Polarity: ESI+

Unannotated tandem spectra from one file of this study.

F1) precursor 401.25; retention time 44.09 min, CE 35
- 328.88; 999
- 343.12; 400
- 357.09; 502
- 357.90; 420
- 372.80; 406
- 375.93; 580
- 376.91; 403
- 382.76; 591
- 384.46; 439
- 385.70; 466
- 391.79; 706
- 392.51; 524
- 393.41; 422
- 401.21; 463

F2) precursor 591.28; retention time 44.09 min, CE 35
- 461.81; 413
- 516.24; 502
- 517.19; 435
- 519.94; 429
- 535.48; 479
- 546.20; 384
- 547.02; 507
- 549.84; 403
- 572.69; 593
- 573.66; 544
- 579.17; 506
- 581.86; 580
- 582.58; 999
- 583.56; 421

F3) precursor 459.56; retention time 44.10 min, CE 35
- 345.28; 999
- 398.96; 482
- 404.13; 398
- 414.23; 394
- 415.09; 548
- 415.94; 595
- 431.85; 446
- 441.21; 819
- 442.31; 539
- 443.22; 503
- 444.33; 378
- 447.17; 636
- 450.05; 953
- 459.85; 422

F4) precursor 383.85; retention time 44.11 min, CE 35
- 304.37; 201
- 339.03; 48
- 339.86; 46
- 344.96; 64
- 365.17; 45
- 366.08; 44
- 371.47; 31
- 374.83; 999
- 380.75; 41
- 383.83; 71

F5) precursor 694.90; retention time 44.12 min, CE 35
- 473.25; 115
- 546.71; 84
- 622.36; 152
- 624.09; 80
- 630.19; 164
- 631.24; 106
- 633.52; 175
- 650.94; 114
- 652.06; 134
- 676.50; 329
- 680.58; 84
- 682.70; 128
- 684.69; 310
- 685.96; 999

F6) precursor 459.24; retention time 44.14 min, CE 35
- 399.00; 326
- 402.90; 368
- 414.41; 470
- 415.21; 383
- 416.20; 452
- 431.96; 335
- 438.82; 319
- 440.90; 868
- 443.26; 321
- 448.20; 320
- 449.49; 462
- 450.22; 999
- 452.79; 383
- 459.58; 328

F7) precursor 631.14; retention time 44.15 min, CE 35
- 288.21; 999
- 289.22; 848
- 353.17; 67
- 557.14; 69
- 563.33; 56
- 566.59; 59
- 575.59; 110
- 589.43; 80
- 612.61; 135
- 613.61; 102
- 615.15; 75
- 616.33; 66
- 618.85; 91
- 621.78; 142

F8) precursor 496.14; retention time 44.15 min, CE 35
- 405.79; 682
- 422.88; 807
- 423.97; 536
- 424.87; 686
- 436.84; 609
- 440.75; 560
- 451.98; 508
- 452.89; 722
- 478.00; 921
- 480.82; 596
- 483.97; 602
- 485.83; 588
- 486.72; 999
- 495.89; 542

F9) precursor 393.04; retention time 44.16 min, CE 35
- 288.10; 412
- 303.02; 597
- 305.83; 238
- 319.93; 194
- 320.86; 301
- 321.83; 336
- 348.03; 201
- 348.86; 210
- 349.82; 263
- 367.82; 191
- 375.07; 247
- 381.62; 203
- 383.08; 480
- 383.94; 999

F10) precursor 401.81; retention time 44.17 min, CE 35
- 274.19; 284
- 328.85; 999
- 342.90; 291
- 358.91; 295
- 373.02; 304
- 374.18; 335
- 375.99; 285
- 383.11; 320
- 384.06; 719
- 389.92; 325
- 391.68; 433
- 392.49; 364
- 395.96; 458
- 401.77; 620

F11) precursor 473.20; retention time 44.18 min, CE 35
- 327.37; 113
- 345.19; 999
- 356.93; 118
- 408.73; 122
- 429.08; 154
- 429.88; 124
- 452.98; 145
- 455.05; 400
- 456.33; 165
- 457.56; 230
- 461.25; 356
- 463.85; 161
- 464.62; 118
- 467.83; 112

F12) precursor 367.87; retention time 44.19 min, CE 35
- 240.86; 451
- 278.02; 321
- 296.00; 398
- 322.84; 696
- 323.93; 999
- 340.21; 408
- 341.03; 290
- 341.76; 375
- 343.94; 416
- 349.07; 401
- 350.01; 776
- 358.14; 549
- 362.83; 315
- 367.94; 625

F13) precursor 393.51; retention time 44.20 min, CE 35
- 288.11; 716
- 302.82; 527
- 305.66; 752
- 320.84; 371
- 321.81; 738
- 349.14; 321
- 349.81; 797
- 367.77; 254
- 375.04; 288
- 375.97; 250
- 379.14; 234
- 381.19; 264
- 383.91; 999
- 384.84; 502

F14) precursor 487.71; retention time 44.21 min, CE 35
- 415.08; 221
- 424.29; 236
- 444.27; 280
- 445.97; 253
- 468.29; 231
- 469.45; 422
- 470.30; 272
- 471.59; 500
- 472.66; 368
- 475.01; 252
- 476.10; 331
- 478.37; 999
- 479.42; 358
- 487.89; 479

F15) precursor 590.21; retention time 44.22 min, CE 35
- 508.34; 418
- 515.69; 382
- 517.58; 503
- 533.45; 399
- 545.60; 418
- 563.38; 495
- 564.82; 531
- 571.74; 513
- 573.75; 390
- 574.79; 453
- 577.57; 615
- 578.94; 457
- 580.78; 999
- 581.81; 487

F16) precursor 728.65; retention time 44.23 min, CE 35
- 271.16; 39
- 288.29; 999
- 441.33; 56
- 554.39; 30
- 710.53; 61
- 711.54; 113

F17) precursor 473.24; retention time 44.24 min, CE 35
- 327.23; 131
- 345.20; 999
- 407.14; 109
- 408.86; 183
- 429.94; 163
- 431.08; 117
- 454.29; 117
- 455.32; 265
- 456.47; 215
- 458.33; 143
- 461.65; 118
- 463.77; 411
- 464.61; 279
- 472.86; 215

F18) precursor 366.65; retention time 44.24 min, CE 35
- 185.01; 517
- 213.09; 999
- 214.01; 800
- 239.87; 459
- 288.44; 390
- 289.32; 407
- 290.38; 374
- 302.80; 364
- 321.98; 649
- 322.93; 858
- 340.79; 595
- 348.08; 722
- 356.86; 370
- 367.00; 409

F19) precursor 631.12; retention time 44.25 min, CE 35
- 271.37; 79
- 288.14; 999
- 289.27; 825
- 386.29; 53
- 558.81; 56
- 564.84; 75
- 574.09; 116
- 575.31; 83
- 603.98; 56
- 612.19; 66
- 613.09; 162
- 613.74; 105
- 618.74; 78
- 621.70; 201

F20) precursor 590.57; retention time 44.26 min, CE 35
- 201.99; 99
- 232.17; 110
- 265.06; 222
- 293.15; 488
- 303.33; 238
- 404.24; 999
- 422.20; 292
- 507.23; 87
- 516.18; 69
- 517.47; 871
- 572.67; 233
- 575.15; 72
- 580.87; 75
- 581.57; 300

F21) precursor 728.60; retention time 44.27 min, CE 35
- 271.28; 40
- 288.27; 999
- 441.28; 54
- 499.44; 31
- 710.53; 57
- 711.52; 103

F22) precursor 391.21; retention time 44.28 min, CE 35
- 227.08; 338
- 300.71; 135
- 310.34; 115
- 319.98; 138
- 332.58; 161
- 333.37; 480
- 346.16; 234
- 347.15; 563
- 347.82; 489
- 352.08; 213
- 377.10; 115
- 382.09; 999
- 382.84; 498
- 385.06; 117

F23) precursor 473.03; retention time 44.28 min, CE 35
- 239.97; 393
- 325.22; 170
- 345.37; 541
- 353.10; 272
- 409.10; 149
- 430.18; 160
- 452.78; 157
- 454.81; 260
- 455.72; 163
- 461.54; 999
- 463.42; 392
- 464.25; 302
- 466.62; 144
- 472.97; 162

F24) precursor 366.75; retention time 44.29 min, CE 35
- 185.00; 437
- 185.89; 411
- 213.03; 990
- 213.97; 999
- 215.04; 465
- 239.74; 713
- 290.19; 350
- 323.03; 766
- 338.80; 420
- 340.49; 640
- 348.09; 377
- 349.06; 388
- 356.79; 400
- 366.83; 690

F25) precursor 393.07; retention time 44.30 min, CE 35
- 288.29; 373
- 302.85; 585
- 305.72; 376
- 320.67; 292
- 321.82; 419
- 348.80; 266
- 349.81; 367
- 366.77; 184
- 379.87; 226
- 381.05; 266
- 382.22; 193
- 383.54; 999
- 384.62; 169
- 392.86; 207

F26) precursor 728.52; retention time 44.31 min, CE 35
- 271.29; 39
- 288.23; 999
- 441.18; 53
- 710.56; 55
- 711.57; 102

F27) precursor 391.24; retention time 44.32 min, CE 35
- 227.19; 274
- 300.98; 73
- 305.35; 77
- 311.46; 89
- 319.83; 122
- 333.18; 372
- 346.10; 153
- 347.02; 318
- 347.71; 540
- 348.46; 110
- 352.43; 165
- 373.07; 80
- 376.68; 142
- 382.35; 999

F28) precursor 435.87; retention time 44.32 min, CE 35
- 199.10; 127
- 300.21; 69
- 331.91; 118
- 345.76; 302
- 363.19; 103
- 363.92; 73
- 392.87; 87
- 394.56; 78
- 412.32; 67
- 418.11; 113
- 421.52; 95
- 426.77; 999
- 427.45; 569
- 435.92; 84

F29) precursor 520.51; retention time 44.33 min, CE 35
- 503.28; 999

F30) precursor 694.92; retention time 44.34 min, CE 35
- 473.41; 106
- 555.32; 103
- 581.08; 88
- 588.53; 164
- 604.78; 70
- 623.75; 55
- 630.35; 62
- 651.73; 52
- 653.53; 65
- 676.82; 152
- 677.78; 67
- 682.16; 53
- 685.87; 999
- 686.57; 53

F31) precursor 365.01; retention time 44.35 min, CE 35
- 185.08; 440
- 213.04; 999
- 281.19; 101
- 288.20; 380

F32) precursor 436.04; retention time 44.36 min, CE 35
- 300.01; 92
- 331.86; 82
- 345.89; 179
- 347.08; 72
- 362.82; 77
- 363.71; 96
- 390.76; 67
- 392.10; 123
- 392.96; 130
- 410.82; 67
- 418.28; 149
- 424.56; 79
- 427.18; 999
- 435.77; 86

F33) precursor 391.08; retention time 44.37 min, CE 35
- 227.12; 264
- 305.10; 113
- 311.81; 113
- 319.16; 99
- 324.87; 133
- 333.21; 332
- 346.24; 134
- 347.40; 999
- 373.02; 187
- 379.17; 173
- 380.54; 117
- 381.70; 185
- 382.52; 817
- 385.30; 106

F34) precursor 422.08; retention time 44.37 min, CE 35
- 317.78; 180
- 331.84; 999
- 332.94; 65
- 349.47; 341
- 362.19; 78
- 362.85; 100
- 363.92; 57
- 376.74; 78
- 377.84; 110
- 403.84; 180
- 412.07; 81
- 412.91; 389
- 415.39; 65
- 419.83; 64

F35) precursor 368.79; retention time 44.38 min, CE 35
- 242.81; 466
- 324.05; 999
- 324.91; 725
- 326.82; 586
- 339.90; 552
- 340.93; 453
- 342.80; 556
- 344.77; 766
- 350.09; 977
- 351.04; 628
- 354.08; 382
- 358.91; 475
- 362.53; 598
- 368.97; 749

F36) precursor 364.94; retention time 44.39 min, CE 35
- 185.04; 485
- 213.06; 999
- 281.22; 99
- 288.33; 407

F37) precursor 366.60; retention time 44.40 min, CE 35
- 185.09; 532
- 186.06; 426
- 213.00; 999
- 214.07; 934
- 215.05; 435
- 282.12; 194
- 288.31; 214
- 289.24; 500
- 290.25; 324
- 323.02; 450
- 338.72; 258
- 348.08; 391
- 357.62; 277
- 366.74; 323

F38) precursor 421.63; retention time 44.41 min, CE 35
- 316.89; 539
- 330.84; 999
- 331.81; 831
- 347.76; 475
- 348.61; 292
- 349.54; 312
- 376.84; 468
- 381.82; 238
- 392.89; 274
- 402.88; 559
- 404.17; 328
- 411.60; 600
- 412.40; 739
- 421.82; 326

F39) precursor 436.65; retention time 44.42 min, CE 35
- 345.88; 195
- 346.83; 182
- 363.01; 85
- 363.96; 100
- 364.72; 79
- 371.61; 75
- 392.92; 136
- 410.70; 87
- 412.48; 115
- 418.09; 129
- 419.17; 78
- 427.07; 999
- 428.01; 144
- 436.70; 80

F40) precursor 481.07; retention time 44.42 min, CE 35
- 276.09; 595
- 387.44; 404
- 408.72; 632
- 420.89; 430
- 436.78; 819
- 437.73; 411
- 461.41; 430
- 462.72; 545
- 463.74; 753
- 465.19; 444
- 469.30; 426
- 471.64; 905
- 472.29; 999
- 480.91; 585

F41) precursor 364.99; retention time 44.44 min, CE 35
- 185.07; 512
- 213.10; 999
- 281.09; 95
- 288.27; 434

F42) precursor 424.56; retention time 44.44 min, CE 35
- 333.92; 321
- 334.89; 419
- 352.70; 266
- 366.02; 280
- 379.93; 999
- 380.88; 411
- 397.54; 642
- 398.57; 438
- 406.16; 596
- 410.06; 247
- 414.98; 600
- 415.75; 542
- 418.07; 348
- 424.89; 311

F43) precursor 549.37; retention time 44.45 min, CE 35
- 459.92; 258
- 476.72; 334
- 484.88; 261
- 487.41; 249
- 504.45; 325
- 505.42; 330
- 522.87; 269
- 529.45; 264
- 531.07; 999
- 532.49; 485
- 537.25; 502
- 539.72; 655
- 540.44; 756
- 549.70; 273

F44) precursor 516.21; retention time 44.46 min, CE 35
- 175.04; 39
- 288.17; 999
- 472.05; 30
- 497.69; 65
- 498.51; 71
- 501.17; 43
- 504.20; 34
- 505.46; 37
- 506.53; 44
- 507.23; 48

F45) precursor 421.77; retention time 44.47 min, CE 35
- 316.92; 370
- 330.97; 800
- 331.92; 999
- 348.12; 236
- 348.80; 513
- 349.70; 402
- 376.89; 345
- 377.94; 217
- 379.87; 272
- 403.27; 226
- 404.18; 259
- 411.95; 443
- 412.91; 435
- 421.88; 292

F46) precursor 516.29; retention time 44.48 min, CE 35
- 175.15; 32
- 271.15; 36
- 288.25; 999
- 444.21; 32
- 471.99; 37
- 474.01; 32
- 498.10; 113
- 499.49; 78
- 500.59; 39
- 501.21; 65
- 503.89; 56
- 506.66; 50
- 507.50; 43
- 516.00; 39

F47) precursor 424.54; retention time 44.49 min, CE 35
- 333.79; 277
- 334.83; 484
- 351.76; 241
- 379.64; 999
- 380.93; 398
- 381.95; 228
- 397.75; 526
- 398.91; 217
- 399.87; 276
- 406.05; 380
- 406.99; 375
- 414.57; 299
- 415.48; 328
- 424.80; 379

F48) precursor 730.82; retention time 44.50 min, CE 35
- 271.19; 51
- 272.23; 50
- 288.21; 999
- 289.31; 951
- 290.23; 360
- 387.25; 30
- 442.32; 55
- 443.33; 41
- 712.57; 148
- 713.54; 243

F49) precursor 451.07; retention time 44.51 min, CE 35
- 378.96; 377
- 380.88; 474
- 406.90; 900
- 407.80; 514
- 424.66; 999
- 433.14; 544
- 434.42; 476
- 435.56; 472
- 436.31; 523
- 438.49; 413
- 441.35; 399
- 441.99; 755
- 444.29; 383
- 450.83; 739

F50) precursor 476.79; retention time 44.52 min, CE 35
- 404.86; 325
- 411.49; 322
- 431.83; 345
- 432.90; 622
- 433.88; 290
- 437.26; 311
- 450.62; 520
- 458.55; 999
- 459.37; 535
- 464.31; 294
- 467.18; 606
- 468.00; 718
- 468.77; 295
- 476.98; 340

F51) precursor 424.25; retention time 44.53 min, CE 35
- 334.04; 374
- 334.90; 331
- 366.87; 324
- 379.87; 999
- 380.94; 328
- 395.58; 364
- 397.67; 464
- 406.24; 781
- 407.32; 501
- 408.70; 434
- 414.06; 355
- 414.80; 622
- 415.64; 449
- 424.09; 433

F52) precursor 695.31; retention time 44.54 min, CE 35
- 473.42; 56
- 555.25; 35
- 588.59; 75
- 677.26; 70
- 685.93; 999
- 686.68; 63

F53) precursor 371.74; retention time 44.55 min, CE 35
- 244.60; 847
- 288.20; 520
- 314.27; 298
- 327.04; 303
- 328.07; 388
- 329.89; 403
- 344.76; 315
- 347.82; 512
- 353.04; 659
- 354.07; 556
- 355.08; 999
- 362.49; 614
- 365.81; 473
- 371.77; 571

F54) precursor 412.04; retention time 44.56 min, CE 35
- 367.65; 999
- 368.86; 486
- 385.14; 358
- 385.75; 781
- 386.67; 270
- 390.94; 143
- 393.18; 171
- 394.15; 156
- 397.15; 275
- 399.97; 195
- 401.99; 243
- 402.89; 719
- 403.79; 173
- 411.94; 322

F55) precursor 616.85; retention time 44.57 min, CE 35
- 541.62; 999
- 542.44; 322
- 544.18; 404
- 549.83; 374
- 554.04; 350
- 554.96; 499
- 572.79; 283
- 573.50; 350
- 598.43; 621
- 599.12; 422
- 604.54; 498
- 607.28; 393
- 608.35; 516
- 616.82; 475

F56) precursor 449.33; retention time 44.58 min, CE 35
- 363.13; 282
- 376.80; 534
- 378.86; 398
- 390.61; 353
- 392.70; 279
- 404.62; 999
- 405.83; 414
- 422.01; 352
- 422.81; 363
- 423.82; 436
- 431.30; 447
- 434.01; 501
- 436.75; 327
- 439.95; 682

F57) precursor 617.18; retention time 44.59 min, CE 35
- 532.53; 190
- 541.26; 729
- 542.09; 286
- 543.97; 245
- 544.80; 196
- 546.94; 208
- 555.88; 255
- 572.84; 316
- 598.86; 328
- 599.72; 208
- 601.76; 207
- 603.61; 203
- 607.65; 999
- 608.55; 242

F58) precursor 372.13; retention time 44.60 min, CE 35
- 244.98; 568
- 288.25; 554
- 299.94; 255
- 326.92; 254
- 328.01; 447
- 329.10; 316
- 348.76; 386
- 354.10; 559
- 360.17; 273
- 361.66; 264
- 362.73; 999
- 363.56; 319
- 366.65; 307
- 368.91; 301

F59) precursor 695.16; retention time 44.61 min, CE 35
- 473.45; 60
- 555.27; 34
- 588.45; 85
- 677.23; 70
- 685.95; 999

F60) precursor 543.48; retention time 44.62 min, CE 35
- 427.57; 231
- 453.86; 478
- 471.20; 239
- 498.83; 231
- 499.92; 364
- 502.15; 213
- 524.73; 251
- 525.54; 713
- 527.58; 209
- 528.41; 202
- 531.12; 437
- 533.51; 245
- 534.31; 999
- 543.60; 246

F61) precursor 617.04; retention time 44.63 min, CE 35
- 499.74; 288
- 541.55; 884
- 542.56; 461
- 550.13; 284
- 556.14; 523
- 572.27; 375
- 573.12; 557
- 597.02; 376
- 598.27; 567
- 599.17; 525
- 605.58; 337
- 607.59; 999
- 608.43; 729
- 616.97; 312

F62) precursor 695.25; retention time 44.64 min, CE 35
- 473.37; 69
- 555.12; 34
- 588.48; 84
- 621.49; 36
- 630.51; 40
- 676.74; 43
- 677.50; 38
- 686.03; 999

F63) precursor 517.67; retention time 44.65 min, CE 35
- 288.26; 999
- 289.25; 997
- 444.98; 227
- 445.89; 251
- 473.19; 378
- 474.07; 252
- 498.77; 421
- 499.62; 651
- 500.50; 289
- 501.93; 415
- 502.89; 334
- 505.77; 281
- 508.15; 644
- 508.97; 336

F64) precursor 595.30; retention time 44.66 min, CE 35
- 520.62; 618
- 521.76; 560
- 522.75; 480
- 523.77; 637
- 550.85; 693
- 551.72; 603
- 553.81; 414
- 554.81; 387
- 569.47; 564
- 577.28; 457
- 578.47; 382
- 582.72; 532
- 585.98; 999
- 589.06; 440

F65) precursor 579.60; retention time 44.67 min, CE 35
- 345.27; 44
- 383.24; 41
- 454.22; 64
- 459.35; 96
- 561.97; 44
- 562.60; 41
- 569.32; 51
- 570.65; 999
- 572.50; 58

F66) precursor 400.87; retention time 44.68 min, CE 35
- 345.66; 298
- 356.92; 559
- 374.68; 331
- 375.90; 320
- 376.86; 380
- 380.22; 354
- 383.09; 738
- 386.37; 473
- 390.47; 370
- 391.63; 999
- 392.58; 320
- 394.04; 420
- 395.82; 326
- 400.86; 690

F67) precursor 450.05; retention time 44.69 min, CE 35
- 345.74; 377
- 359.79; 588
- 362.93; 551
- 386.80; 365
- 405.77; 999
- 406.83; 694
- 421.89; 547
- 423.80; 619
- 424.80; 636
- 432.05; 405
- 435.00; 740
- 440.62; 655
- 441.46; 498
- 449.73; 658

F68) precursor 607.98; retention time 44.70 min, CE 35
- 536.25; 292
- 548.14; 288
- 550.16; 187
- 563.83; 317
- 565.72; 190
- 589.41; 323
- 591.44; 200
- 592.53; 253
- 593.76; 222
- 595.66; 227
- 596.83; 256
- 598.33; 460
- 599.40; 999
- 607.59; 337

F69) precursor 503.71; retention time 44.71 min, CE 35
- 281.23; 606
- 298.80; 999
- 414.94; 654
- 446.05; 388
- 448.39; 392
- 459.12; 487
- 460.09; 466
- 483.30; 450
- 485.15; 595
- 486.02; 659
- 488.12; 493
- 494.05; 508
- 494.84; 385
- 503.91; 687

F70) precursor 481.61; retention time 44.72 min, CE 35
- 276.19; 681
- 387.35; 242
- 391.86; 674
- 408.83; 336
- 422.80; 446
- 436.87; 346
- 437.89; 289
- 463.20; 334
- 463.81; 270
- 465.50; 954
- 469.33; 763
- 472.22; 999
- 472.95; 449
- 481.80; 369

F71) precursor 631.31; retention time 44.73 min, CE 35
- 240.11; 158
- 274.20; 166
- 325.10; 162
- 345.33; 414
- 353.05; 418
- 440.30; 238
- 460.43; 425
- 502.39; 231
- 537.18; 287
- 555.16; 384
- 557.40; 100
- 575.42; 999
- 612.91; 299
- 613.53; 154

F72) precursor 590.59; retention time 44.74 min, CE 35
- 265.11; 226
- 293.07; 466
- 303.28; 277
- 404.20; 770
- 422.18; 342
- 499.64; 248
- 517.29; 743
- 547.56; 239
- 565.57; 217
- 572.46; 550
- 574.57; 237
- 575.24; 577
- 581.14; 999
- 581.93; 590

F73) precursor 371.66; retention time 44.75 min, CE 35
- 243.93; 394
- 244.77; 999
- 326.91; 542
- 327.90; 568
- 344.74; 557
- 347.78; 476
- 352.10; 512
- 353.10; 730
- 354.07; 482
- 355.09; 546
- 362.49; 670
- 363.60; 401
- 365.84; 673
- 371.80; 591

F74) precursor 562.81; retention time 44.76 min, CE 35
- 473.41; 43
- 485.39; 77
- 489.26; 61
- 502.75; 57
- 518.83; 61
- 522.02; 51
- 542.71; 80
- 544.24; 87
- 545.27; 279
- 547.04; 56
- 550.22; 137
- 553.76; 999
- 554.45; 157
- 562.65; 45

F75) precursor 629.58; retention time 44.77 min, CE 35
- 288.28; 999
- 555.78; 439
- 557.64; 424
- 561.57; 379
- 567.54; 488
- 584.93; 834
- 603.90; 429
- 611.13; 844
- 612.44; 739
- 614.28; 375
- 617.05; 448
- 617.96; 734
- 620.29; 774
- 629.81; 569

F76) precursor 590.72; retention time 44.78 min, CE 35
- 202.01; 93
- 232.21; 127
- 265.04; 154
- 293.06; 520
- 303.19; 354
- 404.30; 999
- 422.13; 351
- 507.36; 82
- 517.44; 868
- 547.53; 78
- 572.58; 259
- 575.12; 229
- 581.34; 479
- 582.03; 338

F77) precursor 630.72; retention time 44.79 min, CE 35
- 288.14; 999
- 289.20; 813
- 345.35; 267
- 353.15; 332
- 460.38; 271
- 537.07; 242
- 555.26; 402
- 570.39; 218
- 575.35; 320
- 612.67; 461
- 613.53; 312
- 615.98; 237
- 618.34; 346
- 621.37; 650

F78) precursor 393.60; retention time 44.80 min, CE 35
- 288.10; 241
- 302.88; 999
- 305.89; 417
- 319.66; 215
- 320.76; 575
- 321.82; 438
- 348.84; 246
- 349.95; 363
- 375.00; 296
- 378.06; 218
- 381.37; 257
- 383.98; 726
- 387.67; 225
- 393.53; 320

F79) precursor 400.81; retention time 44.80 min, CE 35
- 344.59; 404
- 345.91; 330
- 356.46; 692
- 358.03; 346
- 375.97; 368
- 381.82; 362
- 382.48; 415
- 383.19; 642
- 386.05; 419
- 391.12; 887
- 392.04; 406
- 394.09; 405
- 397.50; 392
- 400.65; 999

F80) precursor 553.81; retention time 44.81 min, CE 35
- 413.41; 269
- 419.73; 250
- 476.75; 218
- 481.73; 226
- 489.93; 194
- 496.10; 338
- 510.88; 241
- 535.22; 317
- 536.11; 311
- 538.93; 230
- 541.34; 382
- 544.27; 836
- 544.99; 999
- 553.84; 224

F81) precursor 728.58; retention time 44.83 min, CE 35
- 271.21; 38
- 288.26; 999
- 441.19; 58
- 710.52; 59
- 711.53; 113

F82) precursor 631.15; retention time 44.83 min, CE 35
- 240.07; 207
- 274.28; 194
- 325.15; 190
- 345.27; 609
- 353.13; 497
- 422.22; 96
- 440.27; 267
- 460.41; 559
- 502.46; 316
- 537.19; 330
- 555.23; 507
- 557.37; 118
- 575.45; 999
- 613.07; 464

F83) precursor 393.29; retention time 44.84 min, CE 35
- 288.29; 330
- 302.83; 999
- 305.78; 559
- 320.05; 281
- 320.84; 533
- 321.87; 523
- 348.94; 331
- 349.88; 581
- 375.02; 273
- 378.79; 245
- 382.63; 262
- 383.83; 967
- 384.55; 313
- 393.27; 306

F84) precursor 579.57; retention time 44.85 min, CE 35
- 345.26; 42
- 383.15; 38
- 454.22; 62
- 459.33; 109
- 561.21; 31
- 562.08; 80
- 569.31; 60
- 570.54; 999
- 572.54; 72

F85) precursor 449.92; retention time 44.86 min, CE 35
- 359.93; 473
- 393.41; 426
- 405.83; 981
- 406.79; 513
- 423.65; 387
- 424.74; 999
- 432.02; 583
- 434.48; 915
- 435.37; 491
- 438.13; 748
- 440.51; 810
- 441.12; 497
- 444.01; 428
- 449.99; 616

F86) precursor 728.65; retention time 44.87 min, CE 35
- 271.28; 44
- 288.19; 999
- 441.20; 53
- 499.43; 33
- 710.48; 53
- 711.57; 106

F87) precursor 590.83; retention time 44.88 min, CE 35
- 232.13; 168
- 265.13; 220
- 292.96; 400
- 303.30; 281
- 404.38; 697
- 422.18; 289
- 517.36; 790
- 546.42; 371
- 572.43; 306
- 574.52; 160
- 575.20; 827
- 578.43; 382
- 581.65; 999
- 582.58; 207

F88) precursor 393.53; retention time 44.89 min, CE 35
- 288.17; 222
- 302.90; 999
- 305.82; 193
- 318.80; 141
- 320.18; 303
- 320.88; 334
- 321.87; 347
- 338.24; 117
- 348.98; 265
- 350.01; 273
- 375.02; 136
- 379.39; 175
- 383.62; 444
- 384.74; 330

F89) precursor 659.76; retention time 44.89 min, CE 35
- 274.26; 42
- 432.36; 56
- 514.23; 85
- 517.61; 85
- 530.33; 221
- 531.12; 67
- 537.33; 45
- 575.43; 78
- 585.57; 43
- 641.22; 325
- 642.09; 71
- 647.52; 55
- 649.85; 999
- 650.58; 328

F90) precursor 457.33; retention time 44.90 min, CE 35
- 329.18; 331
- 415.99; 333
- 430.95; 307
- 437.98; 288
- 439.16; 769
- 440.53; 427
- 441.70; 308
- 442.36; 440
- 444.79; 999
- 445.70; 270
- 446.85; 375
- 447.65; 551
- 448.36; 819
- 450.81; 363

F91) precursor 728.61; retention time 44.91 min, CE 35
- 271.19; 42
- 288.21; 999
- 441.25; 46
- 554.40; 31
- 710.60; 70
- 711.65; 98
